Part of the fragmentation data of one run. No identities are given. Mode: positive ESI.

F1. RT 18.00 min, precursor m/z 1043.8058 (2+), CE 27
{1999.950, 32}, {1095.364, 18}, {431.916, 39}, {430.910, 82}, {406.338, 24}, {406.309, 27}, {406.268, 21}, {362.926, 49}, {226.950, 100}, {214.763, 18}, {173.505, 91}, {173.495, 78}, {158.963, 23}, {90.976, 20}

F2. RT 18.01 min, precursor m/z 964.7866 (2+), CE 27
{1135.401, 14}, {854.194, 13}, {808.147, 14}, {556.858, 22}, {430.911, 42}, {420.883, 100}, {362.923, 24}, {352.896, 55}, {294.937, 12}, {226.950, 56}, {216.922, 15}, {215.697, 11}, {173.503, 39}, {105.459, 12}

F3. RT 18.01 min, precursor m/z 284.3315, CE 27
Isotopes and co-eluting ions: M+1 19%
{284.329, 100}, {273.914, 1}, {250.880, 1}, {221.269, 1}, {214.760, 1}, {172.080, 1}, {165.815, 1}, {89.039, 1}, {88.908, 1}

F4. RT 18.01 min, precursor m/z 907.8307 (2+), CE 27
{1621.971, 11}, {1074.820, 9}, {595.190, 9}, {490.087, 10}, {431.915, 26}, {430.911, 45}, {406.360, 9}, {363.928, 29}, {362.923, 50}, {227.954, 12}, {226.950, 100}, {173.500, 81}, {158.963, 27}, {90.976, 14}

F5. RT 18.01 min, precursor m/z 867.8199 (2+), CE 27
{1353.985, 14}, {1305.374, 13}, {764.299, 13}, {683.701, 13}, {430.913, 23}, {407.168, 20}, {362.923, 20}, {247.151, 13}, {226.950, 79}, {173.499, 100}, {158.963, 42}, {113.604, 13}, {90.976, 19}, {77.119, 12}

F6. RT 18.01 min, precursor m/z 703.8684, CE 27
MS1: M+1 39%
{363.928, 6}, {362.924, 14}, {295.940, 4}, {227.953, 36}, {226.950, 100}, {184.072, 44}, {158.963, 23}, {90.976, 8}

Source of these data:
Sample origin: Helicoverpa armigera
Instrument: Thermo Fusion Tribrid Orbitrap
Study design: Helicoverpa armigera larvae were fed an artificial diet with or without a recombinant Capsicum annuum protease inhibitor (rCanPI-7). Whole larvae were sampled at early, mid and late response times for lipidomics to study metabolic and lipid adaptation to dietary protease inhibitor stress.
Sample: time: mid response (12-24 h); treatment: artificial diet with rCanPI-7 protease inhibitor; material: whole larvae; method: positive mode; medium: artificial diet
Dataset: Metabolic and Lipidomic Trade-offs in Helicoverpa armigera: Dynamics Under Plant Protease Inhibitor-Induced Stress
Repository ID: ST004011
